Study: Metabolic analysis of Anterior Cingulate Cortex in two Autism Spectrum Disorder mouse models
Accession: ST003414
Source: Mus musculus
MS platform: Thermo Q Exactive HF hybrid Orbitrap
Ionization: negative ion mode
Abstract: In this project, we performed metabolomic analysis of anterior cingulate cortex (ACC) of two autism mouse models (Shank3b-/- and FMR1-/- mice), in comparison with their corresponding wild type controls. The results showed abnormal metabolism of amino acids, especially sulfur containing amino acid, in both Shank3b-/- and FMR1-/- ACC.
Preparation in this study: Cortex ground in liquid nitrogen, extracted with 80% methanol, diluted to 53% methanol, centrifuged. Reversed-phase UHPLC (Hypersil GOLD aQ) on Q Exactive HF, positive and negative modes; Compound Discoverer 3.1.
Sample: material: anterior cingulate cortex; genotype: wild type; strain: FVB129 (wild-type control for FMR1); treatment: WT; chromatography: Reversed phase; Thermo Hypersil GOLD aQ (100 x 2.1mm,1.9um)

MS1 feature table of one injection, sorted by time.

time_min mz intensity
15.09 335.2570 1.4e6
15.10 387.2732 4.3e6
15.10 829.6622 2.2e6
15.10 907.6383 1.3e6
15.10 458.2097 1.2e6
15.11 386.2768 2.0e6
15.11 729.3854 1.9e6
15.11 569.4795 1.8e6
15.11 282.6837 1.5e6
15.11 279.8243 1.4e6
15.12 331.2647 2.5e8
15.12 365.2374 4.4e6
15.12 437.2895 1.3e6
15.15 599.3214 1.7e7
15.15 640.3483 6.4e6
15.15 596.3584 1.2e6
15.17 696.3748 1.2e6
15.18 480.3105 1.4e7
15.18 748.5302 2.0e6
15.20 698.4265 1.3e6
15.22 269.2492 2.4e7
15.22 524.3003 1.2e7
15.22 580.3270 1.4e6
15.23 409.2638 2.7e6
15.25 307.2648 3.4e7
15.25 343.1408 2.7e6
15.25 243.2154 2.2e6
15.29 453.2903 1.7e6
15.31 582.3787 1.4e7
15.31 437.2684 1.7e6
15.31 357.2805 1.4e6
15.34 295.2648 6.7e6
15.34 342.2479 1.2e6
15.39 464.3156 1.6e6
15.44 333.2806 3.2e6
15.44 624.5586 2.5e6
15.44 564.5372 1.4e6
15.45 607.4263 9.9e6
15.47 790.5412 1.1e7
15.47 388.2931 1.5e6
15.48 283.2642 7.0e8
15.48 417.3230 4.9e6
15.48 389.2890 2.7e6
15.48 831.6775 2.5e6
15.48 345.2822 2.4e6
15.48 365.2678 2.1e6
15.48 567.5366 1.8e6
15.48 619.4806 1.5e6
15.48 589.5188 1.4e6
15.48 641.5738 1.3e6
15.50 453.2539 2.7e6
15.52 308.2964 2.8e6
15.56 836.5385 1.5e6
15.58 359.2961 3.1e6
15.58 716.5256 1.8e6
15.61 309.2803 6.9e7
15.61 834.5314 9.8e6
15.61 885.5522 4.7e6
15.82 766.5409 9.9e6
15.83 789.6150 4.7e6
15.91 792.5771 2.1e7
15.91 808.5733 2.3e6
15.98 742.5414 2.0e6
15.99 892.6098 2.9e6
16.01 685.4040 3.3e6
16.07 625.3826 2.5e6
16.07 686.4059 1.7e6
16.07 336.3279 1.3e6
16.09 311.2962 2.9e6
16.15 818.5921 4.3e7
16.15 834.5886 5.2e6
16.15 639.3984 2.0e6
16.15 673.4828 2.0e6
16.15 413.1861 1.5e6
16.15 427.2017 1.3e6
16.17 547.4049 2.8e6
16.17 804.5780 1.4e6
16.22 762.5096 1.1e7
16.22 337.3118 6.0e6
16.25 123.0123 1.8e6
16.26 774.5463 5.7e6
16.28 750.5465 1.2e6
16.31 846.6250 4.4e6
16.31 857.5208 3.0e6
16.33 868.6099 4.5e6
16.37 917.4813 2.9e6
16.42 788.5251 3.6e6
16.42 738.5100 3.3e6
16.42 562.5215 2.9e6
16.44 622.5429 3.7e6
16.44 700.5308 1.6e6
16.49 883.5365 2.7e6
16.50 844.6096 3.3e6
16.55 864.5774 1.4e7
16.55 880.5733 1.7e6
16.60 750.5464 2.5e6
16.66 764.5244 2.7e6
16.75 746.5152 4.3e6
16.75 790.5629 3.4e6
16.78 890.5941 1.4e6
16.79 840.5783 3.6e6
